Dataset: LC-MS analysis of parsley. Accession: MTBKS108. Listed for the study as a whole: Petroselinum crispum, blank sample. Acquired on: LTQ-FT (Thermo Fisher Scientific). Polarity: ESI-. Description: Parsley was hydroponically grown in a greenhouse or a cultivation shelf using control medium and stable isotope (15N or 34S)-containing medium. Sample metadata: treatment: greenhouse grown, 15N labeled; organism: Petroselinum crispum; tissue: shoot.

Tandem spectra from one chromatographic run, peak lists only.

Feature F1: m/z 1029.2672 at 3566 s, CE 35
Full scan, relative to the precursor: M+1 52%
data <- data.frame(mass_to_charge = c(986.1426, 985.2522, 291.1504, 292.0947, 703.8056, 660.0867, 822.3866, 325.3146, 854.3322, 968.1444, 659.1077),
  i = c(1000, 76, 35, 26, 17, 16, 13, 12, 11, 11, 11))

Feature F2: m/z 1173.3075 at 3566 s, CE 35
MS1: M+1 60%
data <- data.frame(mass_to_charge = c(1130.2997, 1129.6058, 1087.9641, 966.0256, 1112.0160, 761.8948, 986.1660),
  i = c(1000, 185, 19, 15, 14, 14, 10))

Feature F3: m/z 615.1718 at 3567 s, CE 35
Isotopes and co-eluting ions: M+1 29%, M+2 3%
data <- data.frame(mass_to_charge = c(472.1421, 470.1624, 471.1747, 469.2004, 428.2296, 514.2523, 542.7675, 543.7112, 308.1301, 572.3106, 452.1454, 307.0695, 564.7968, 554.3305, 509.7580, 427.2104, 584.6495, 585.3402),
  i = c(1000, 447, 305, 215, 211, 161, 120, 107, 101, 97, 90, 89, 83, 75, 66, 65, 63, 54))

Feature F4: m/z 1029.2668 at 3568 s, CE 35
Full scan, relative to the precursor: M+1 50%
data <- data.frame(mass_to_charge = c(985.0481, 291.1368, 659.0981, 943.1716, 325.0233, 617.1320, 821.2368, 702.9197),
  i = c(1000, 39, 33, 21, 20, 16, 13, 11))

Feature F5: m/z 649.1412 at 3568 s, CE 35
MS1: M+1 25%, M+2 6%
data <- data.frame(mass_to_charge = c(605.2811, 616.2944, 572.2105, 604.4197, 617.3434, 525.0678, 524.2218, 530.4609, 546.2646, 631.3251, 492.1902, 547.1552, 573.3433, 448.2664, 523.3895, 587.2820, 512.0627, 563.2369),
  i = c(1000, 232, 88, 78, 58, 58, 57, 39, 35, 34, 31, 29, 26, 24, 23, 22, 18, 18))

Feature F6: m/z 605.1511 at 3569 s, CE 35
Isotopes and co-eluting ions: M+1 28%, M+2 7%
data <- data.frame(mass_to_charge = c(269.1118, 563.1708, 545.1623, 473.1769, 587.2884, 443.1631, 311.1174, 560.5392, 455.1080, 561.3004, 586.3038),
  i = c(1000, 761, 317, 292, 54, 50, 46, 28, 28, 23, 16))

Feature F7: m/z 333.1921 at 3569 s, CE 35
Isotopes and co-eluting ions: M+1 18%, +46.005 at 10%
data <- data.frame(mass_to_charge = c(315.2505, 289.1927, 301.2533, 113.1024, 270.9486, 118.8947, 177.0964, 316.3193, 188.8546, 235.0457, 96.8703, 246.9721, 244.9314, 273.1699, 213.2118, 313.1858, 302.8400, 317.0078),
  i = c(1000, 339, 131, 104, 77, 66, 64, 50, 44, 37, 33, 33, 31, 29, 29, 27, 25, 25))

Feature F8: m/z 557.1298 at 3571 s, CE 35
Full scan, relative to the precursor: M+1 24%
data <- data.frame(mass_to_charge = c(513.0950, 535.1344, 471.1451, 349.2114),
  i = c(1000, 32, 21, 14))

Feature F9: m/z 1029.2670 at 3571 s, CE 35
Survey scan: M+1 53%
data <- data.frame(mass_to_charge = c(985.1775, 984.5591, 291.2056, 659.0879, 325.1688, 821.2130, 617.2113, 943.1025, 703.1044, 865.2574),
  i = c(1000, 104, 47, 33, 26, 22, 18, 17, 16, 11))

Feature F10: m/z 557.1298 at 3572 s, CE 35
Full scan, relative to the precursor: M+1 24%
data <- data.frame(mass_to_charge = c(513.1974, 514.1265, 535.5678, 534.8749, 471.2000, 349.3026, 472.2590),
  i = c(1000, 467, 68, 55, 24, 16, 13))

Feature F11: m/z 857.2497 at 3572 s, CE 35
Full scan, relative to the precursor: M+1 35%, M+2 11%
data <- data.frame(mass_to_charge = c(813.2658, 705.8144, 839.4181, 769.7783, 587.3364, 810.8790, 767.3871, 280.8337, 826.7480, 605.2228, 775.0588, 840.5657, 677.2130, 773.1556, 633.3761, 645.5838, 831.1388, 794.8931),
  i = c(1000, 61, 51, 39, 38, 28, 24, 22, 21, 21, 18, 17, 16, 15, 15, 13, 13, 12))

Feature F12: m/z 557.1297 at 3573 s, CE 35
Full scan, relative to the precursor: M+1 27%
data <- data.frame(mass_to_charge = c(513.0787, 534.9774, 471.2871, 349.2244),
  i = c(1000, 29, 15, 14))

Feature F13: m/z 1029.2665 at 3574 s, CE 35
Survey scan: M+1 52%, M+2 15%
data <- data.frame(mass_to_charge = c(985.0752, 291.0774, 659.0281, 325.1856, 702.7278, 943.1052, 703.3488, 821.1724),
  i = c(1000, 44, 44, 22, 16, 16, 12, 10))

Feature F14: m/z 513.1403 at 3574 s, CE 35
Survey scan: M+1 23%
data <- data.frame(mass_to_charge = c(349.1656, 163.0457, 367.1027, 469.2164, 211.1680, 325.1948, 495.3248, 145.0022),
  i = c(1000, 586, 514, 310, 26, 20, 16, 13))

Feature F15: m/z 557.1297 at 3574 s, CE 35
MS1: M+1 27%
data <- data.frame(mass_to_charge = c(513.1171, 514.0894, 535.3798, 349.1708, 471.2460),
  i = c(1000, 348, 65, 19, 19))

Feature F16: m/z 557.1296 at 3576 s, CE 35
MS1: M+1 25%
data <- data.frame(mass_to_charge = c(513.0994, 535.1210, 471.3012, 349.1790),
  i = c(1000, 22, 15, 15))

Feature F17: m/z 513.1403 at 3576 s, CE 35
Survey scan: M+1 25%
data <- data.frame(mass_to_charge = c(349.1542, 163.0316, 367.1341, 469.0875, 211.1612, 325.1602, 145.0974),
  i = c(1000, 497, 489, 238, 18, 12, 11))

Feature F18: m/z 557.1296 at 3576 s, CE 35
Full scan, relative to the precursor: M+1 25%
data <- data.frame(mass_to_charge = c(513.1430, 514.1638, 535.2364, 471.0784),
  i = c(1000, 304, 45, 28))

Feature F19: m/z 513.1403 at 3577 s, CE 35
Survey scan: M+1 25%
data <- data.frame(mass_to_charge = c(350.2211, 349.1337, 163.0150, 368.1474, 470.1846, 367.0669, 164.0532, 469.1538, 211.0680, 492.0099, 307.2983, 212.1051, 291.1910, 495.0666, 290.2540, 203.1123, 187.0271, 326.2109),
  i = c(1000, 897, 677, 466, 325, 294, 246, 119, 54, 44, 24, 16, 16, 13, 13, 12, 11, 10))

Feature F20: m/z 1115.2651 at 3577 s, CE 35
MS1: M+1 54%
data <- data.frame(mass_to_charge = c(1029.2052, 1028.4279, 1073.1313, 1072.3887, 1031.0430, 1027.2299, 1099.2584, 1055.4364, 986.9542, 1013.2426, 1026.3525, 908.0194, 1011.6799, 337.2442, 659.9241),
  i = c(1000, 229, 219, 168, 77, 32, 28, 21, 17, 12, 12, 12, 11, 11, 10))

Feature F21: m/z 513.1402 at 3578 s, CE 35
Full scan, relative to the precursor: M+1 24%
data <- data.frame(mass_to_charge = c(349.1503, 367.1270, 163.0042, 469.2644, 211.1000, 307.2217),
  i = c(1000, 519, 496, 237, 11, 11))

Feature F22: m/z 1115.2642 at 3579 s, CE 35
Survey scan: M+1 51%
data <- data.frame(mass_to_charge = c(1027.0853, 1070.9459, 1029.0791, 985.1367, 863.1154, 659.2137, 702.9088, 1028.3787, 1097.0916),
  i = c(1000, 184, 39, 25, 20, 20, 17, 15, 13))

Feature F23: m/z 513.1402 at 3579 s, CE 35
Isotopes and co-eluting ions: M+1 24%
data <- data.frame(mass_to_charge = c(350.1287, 163.0399, 349.1066, 368.1920, 367.0860, 470.2023, 164.0459, 492.1036, 496.1942, 145.1775, 211.1914),
  i = c(1000, 598, 565, 542, 335, 290, 272, 36, 20, 16, 15))

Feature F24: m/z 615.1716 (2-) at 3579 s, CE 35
data <- data.frame(mass_to_charge = c(471.2151, 469.1407, 427.1848, 761.1353, 542.2465, 584.3602, 553.2934, 543.1642, 513.1776, 325.1108, 564.2789, 451.2181, 717.1834, 307.1019, 509.1442, 1067.0565, 425.0098, 291.2861),
  i = c(1000, 872, 397, 287, 245, 195, 171, 168, 164, 159, 153, 151, 148, 129, 92, 85, 84, 83))

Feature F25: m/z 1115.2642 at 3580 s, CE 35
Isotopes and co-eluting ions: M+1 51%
data <- data.frame(mass_to_charge = c(1029.0133, 1072.8989, 1030.9150, 1027.1891, 987.1655),
  i = c(1000, 171, 62, 52, 13))

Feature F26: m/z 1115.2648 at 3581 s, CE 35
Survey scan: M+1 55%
data <- data.frame(mass_to_charge = c(1027.0452, 1071.0073, 1029.0259, 985.1777, 1070.3972, 659.1157, 1097.1371),
  i = c(1000, 153, 49, 29, 21, 19, 12))

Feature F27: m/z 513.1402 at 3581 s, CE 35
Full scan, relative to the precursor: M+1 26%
data <- data.frame(mass_to_charge = c(350.1477, 349.1340, 368.1017, 163.0082, 470.2913, 163.9598, 367.1071, 492.1301, 469.4217, 291.2370, 338.8534, 308.1672, 496.2211, 211.1100, 187.1770, 245.1519),
  i = c(1000, 686, 587, 564, 351, 344, 330, 41, 34, 29, 26, 23, 22, 20, 18, 11))

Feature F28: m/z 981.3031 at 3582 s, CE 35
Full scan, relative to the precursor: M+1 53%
data <- data.frame(mass_to_charge = c(937.2290, 673.2637, 509.0153, 962.7769, 901.8083, 417.4862, 919.3794, 546.2782, 490.8165, 655.1094, 774.5480, 893.9862, 631.1388, 639.5563, 545.2656, 598.9672, 757.5620, 292.2210),
  i = c(1000, 882, 867, 720, 491, 321, 300, 291, 284, 260, 254, 192, 175, 172, 162, 161, 111, 89))

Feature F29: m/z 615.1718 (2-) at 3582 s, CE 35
data <- data.frame(mass_to_charge = c(471.1273, 469.2148, 427.2304, 761.0638, 542.1994, 513.1652, 717.2441, 307.2416, 553.1229, 451.0596, 543.2232, 584.1915, 325.1793, 509.1782, 564.1258, 291.1488, 425.1639, 529.0782),
  i = c(1000, 812, 315, 233, 203, 193, 159, 155, 152, 130, 129, 119, 115, 97, 92, 68, 67, 53))

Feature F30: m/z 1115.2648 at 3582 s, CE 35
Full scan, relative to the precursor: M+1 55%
data <- data.frame(mass_to_charge = c(1029.2302, 1072.7938, 1028.1833, 1026.9141, 1030.8103, 987.7579, 987.0081, 985.0391, 1087.2385),
  i = c(1000, 223, 186, 59, 35, 23, 20, 18, 10))

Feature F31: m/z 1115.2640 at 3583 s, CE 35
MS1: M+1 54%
data <- data.frame(mass_to_charge = c(1027.2118, 1070.8448, 1026.5641, 1029.0120, 985.2556, 1053.0308, 863.2578, 1097.0608),
  i = c(1000, 158, 77, 49, 32, 24, 22, 14))

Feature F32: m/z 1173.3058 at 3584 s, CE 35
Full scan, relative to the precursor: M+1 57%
data <- data.frame(mass_to_charge = c(1129.1899, 1087.1855, 965.0757, 1111.2573, 1154.9423),
  i = c(1000, 46, 26, 16, 10))

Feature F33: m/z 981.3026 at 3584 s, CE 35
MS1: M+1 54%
data <- data.frame(mass_to_charge = c(711.3876, 861.5759, 787.2682, 865.2231, 937.6185, 805.5099, 563.5250, 673.1847, 962.3887, 825.8248, 546.3317, 946.4675, 587.9583, 509.0308, 692.7897, 655.1672, 435.4930, 434.2729),
  i = c(1000, 883, 861, 620, 620, 562, 514, 501, 494, 493, 459, 448, 386, 323, 311, 247, 183, 164))

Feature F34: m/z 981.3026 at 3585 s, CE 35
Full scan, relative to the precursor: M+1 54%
data <- data.frame(mass_to_charge = c(509.2045, 964.1995, 954.0059, 365.2192, 416.9762, 690.1974, 960.0592, 819.4399, 938.4703, 458.4301, 563.2664, 300.1509, 441.9977, 621.1738, 896.1880),
  i = c(1000, 527, 513, 478, 439, 432, 414, 381, 381, 358, 316, 266, 227, 188, 149))

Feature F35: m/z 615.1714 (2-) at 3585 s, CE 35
data <- data.frame(mass_to_charge = c(471.1122, 469.2261, 761.0967, 427.2252, 542.2256, 717.3337, 513.2307, 543.2645, 564.2059, 509.2965, 553.1223, 325.1711, 307.1823, 584.2986, 451.2270, 571.1990, 291.2025, 529.1011),
  i = c(1000, 802, 324, 210, 166, 142, 141, 121, 119, 98, 97, 92, 92, 82, 81, 76, 69, 65))

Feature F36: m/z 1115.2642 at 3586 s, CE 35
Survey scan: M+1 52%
data <- data.frame(mass_to_charge = c(1028.1892, 1027.3188, 1071.9764, 1029.9933, 1070.9290, 986.1958, 1098.0594, 1097.2122, 985.1536, 659.2279),
  i = c(1000, 412, 258, 59, 48, 25, 22, 15, 14, 13))

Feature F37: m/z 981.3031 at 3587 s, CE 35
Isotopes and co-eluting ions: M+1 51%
data <- data.frame(mass_to_charge = c(886.0411, 434.0973, 325.0525, 938.8429, 630.7570, 729.4131, 490.2481, 861.4659, 673.4368, 580.0873, 795.4537, 509.0571),
  i = c(1000, 841, 734, 623, 489, 464, 323, 272, 267, 266, 266, 238))

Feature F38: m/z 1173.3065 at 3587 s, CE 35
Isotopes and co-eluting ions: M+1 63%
data <- data.frame(mass_to_charge = c(1129.1187, 1111.2231, 1087.1165, 965.0542, 985.1858),
  i = c(1000, 37, 25, 19, 16))

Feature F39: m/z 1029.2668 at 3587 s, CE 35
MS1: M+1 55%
data <- data.frame(mass_to_charge = c(986.2666, 985.5872, 822.2144, 1011.7749, 999.3730, 865.1703),
  i = c(1000, 266, 28, 12, 11, 10))

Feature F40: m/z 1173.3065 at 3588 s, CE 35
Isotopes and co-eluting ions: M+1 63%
data <- data.frame(mass_to_charge = c(1130.1389, 1129.5017, 1088.1707, 1112.1719, 966.1018),
  i = c(1000, 120, 32, 29, 16))

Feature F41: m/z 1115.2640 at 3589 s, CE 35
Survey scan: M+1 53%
data <- data.frame(mass_to_charge = c(1028.1384, 1027.0736, 1072.0862, 1071.2529, 1029.3657, 1070.4740, 1029.9883, 986.1868, 1097.7074, 985.2134, 1054.2938),
  i = c(1000, 341, 142, 92, 59, 30, 21, 20, 19, 13, 10))

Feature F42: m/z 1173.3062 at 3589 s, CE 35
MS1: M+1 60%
data <- data.frame(mass_to_charge = c(1129.0853, 1087.1584, 1111.1387, 964.9988),
  i = c(1000, 37, 17, 16))

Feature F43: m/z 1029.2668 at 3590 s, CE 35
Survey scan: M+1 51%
data <- data.frame(mass_to_charge = c(986.1172, 985.3723, 944.1636, 822.0085),
  i = c(1000, 138, 25, 15))

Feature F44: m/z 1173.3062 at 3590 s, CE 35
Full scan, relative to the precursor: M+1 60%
data <- data.frame(mass_to_charge = c(1130.2622, 1129.6548, 1088.2676, 1112.0005, 965.5361, 986.3688),
  i = c(1000, 225, 30, 17, 13, 12))

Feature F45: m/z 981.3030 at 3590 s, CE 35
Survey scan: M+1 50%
data <- data.frame(mass_to_charge = c(776.5358, 674.3408, 667.4481, 926.9130, 509.2439, 462.3817, 655.9706, 922.2463, 919.3231, 896.6058, 545.1888),
  i = c(1000, 908, 892, 798, 760, 742, 685, 647, 500, 464, 355))

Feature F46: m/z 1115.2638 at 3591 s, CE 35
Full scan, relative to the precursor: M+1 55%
data <- data.frame(mass_to_charge = c(1028.1233, 1071.9124, 1027.4502, 1029.9073, 986.2129, 864.0238, 1070.9233, 1097.5560, 1009.9670),
  i = c(1000, 252, 228, 76, 37, 31, 21, 18, 13))

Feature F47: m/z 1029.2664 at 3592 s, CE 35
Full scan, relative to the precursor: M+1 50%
data <- data.frame(mass_to_charge = c(986.1676, 985.2803, 822.2039),
  i = c(1000, 84, 20))

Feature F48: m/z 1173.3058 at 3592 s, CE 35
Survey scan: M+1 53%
data <- data.frame(mass_to_charge = c(1130.1035, 1088.1910, 966.1924, 965.2863),
  i = c(1000, 34, 22, 12))

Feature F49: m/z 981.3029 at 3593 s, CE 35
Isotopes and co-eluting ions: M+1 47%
data <- data.frame(mass_to_charge = c(564.4060, 674.3093, 958.3218, 461.2785, 952.7301, 963.9457, 545.1493, 938.5054, 804.1763, 894.1879),
  i = c(1000, 907, 825, 824, 685, 649, 615, 440, 370, 300))

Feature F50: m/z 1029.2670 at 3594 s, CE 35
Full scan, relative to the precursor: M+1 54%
data <- data.frame(mass_to_charge = c(985.1792, 865.1456, 291.3065),
  i = c(1000, 14, 11))

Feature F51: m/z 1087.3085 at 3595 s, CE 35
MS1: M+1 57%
data <- data.frame(mass_to_charge = c(923.1246, 1069.2064, 779.2487, 943.1119, 617.1647, 717.3684, 761.1220, 469.2715, 327.1061, 1043.3044, 635.1609, 821.0431, 925.0811, 1025.1252, 985.1191, 308.9686, 861.2839, 471.3192),
  i = c(1000, 320, 318, 303, 255, 246, 224, 186, 153, 125, 91, 68, 57, 54, 52, 41, 41, 40))

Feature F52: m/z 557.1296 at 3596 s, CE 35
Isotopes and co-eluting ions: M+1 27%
data <- data.frame(mass_to_charge = c(515.1032, 514.1743, 513.1683, 415.2756, 536.7328, 541.3395, 528.4655, 540.1687, 473.2892, 417.3525),
  i = c(1000, 469, 100, 30, 23, 17, 15, 13, 13, 10))

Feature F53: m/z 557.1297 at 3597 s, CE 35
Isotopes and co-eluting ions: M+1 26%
data <- data.frame(mass_to_charge = c(513.1042, 471.1916),
  i = c(1000, 15))

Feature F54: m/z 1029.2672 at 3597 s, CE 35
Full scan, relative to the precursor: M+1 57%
data <- data.frame(mass_to_charge = c(985.1320, 821.1255, 943.0507, 967.0548, 1011.2788),
  i = c(1000, 20, 12, 11, 10))

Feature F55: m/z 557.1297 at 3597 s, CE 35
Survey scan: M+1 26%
data <- data.frame(mass_to_charge = c(513.1380, 514.2423, 527.4183, 539.2778, 471.2667, 535.4555, 470.2894, 528.2363, 472.2911),
  i = c(1000, 620, 48, 38, 37, 25, 14, 11, 10))

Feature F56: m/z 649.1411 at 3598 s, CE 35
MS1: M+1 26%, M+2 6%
data <- data.frame(mass_to_charge = c(605.3038, 631.2906, 604.5200, 630.5792, 616.0309, 275.1326, 587.0817, 547.2327, 617.1874, 626.0753, 603.1395, 613.0220, 399.2741, 628.0905, 491.2486, 572.5423, 584.9883, 563.2846),
  i = c(1000, 173, 137, 69, 45, 44, 44, 39, 31, 28, 27, 26, 24, 23, 21, 19, 18, 18))

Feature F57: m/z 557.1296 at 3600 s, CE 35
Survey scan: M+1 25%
data <- data.frame(mass_to_charge = c(513.1470, 471.2594, 349.2502),
  i = c(1000, 11, 10))

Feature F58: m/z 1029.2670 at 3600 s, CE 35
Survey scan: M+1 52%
data <- data.frame(mass_to_charge = c(985.2327, 820.8783),
  i = c(1000, 15))

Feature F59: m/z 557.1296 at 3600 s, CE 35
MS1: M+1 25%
data <- data.frame(mass_to_charge = c(513.1144, 514.1531, 539.2344, 527.2164, 534.9282, 540.1216, 471.2390, 349.2959, 528.4647),
  i = c(1000, 473, 31, 24, 22, 16, 15, 13, 12))

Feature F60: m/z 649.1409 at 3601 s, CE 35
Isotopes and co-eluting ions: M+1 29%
data <- data.frame(mass_to_charge = c(605.1747, 631.2767, 616.2768, 617.2447, 589.1375, 547.2217, 275.0355, 630.2769, 577.4408, 587.3361, 573.3987, 562.2372, 313.1772, 491.1845, 561.4839),
  i = c(1000, 181, 43, 42, 35, 34, 29, 26, 23, 13, 13, 12, 12, 11, 11))
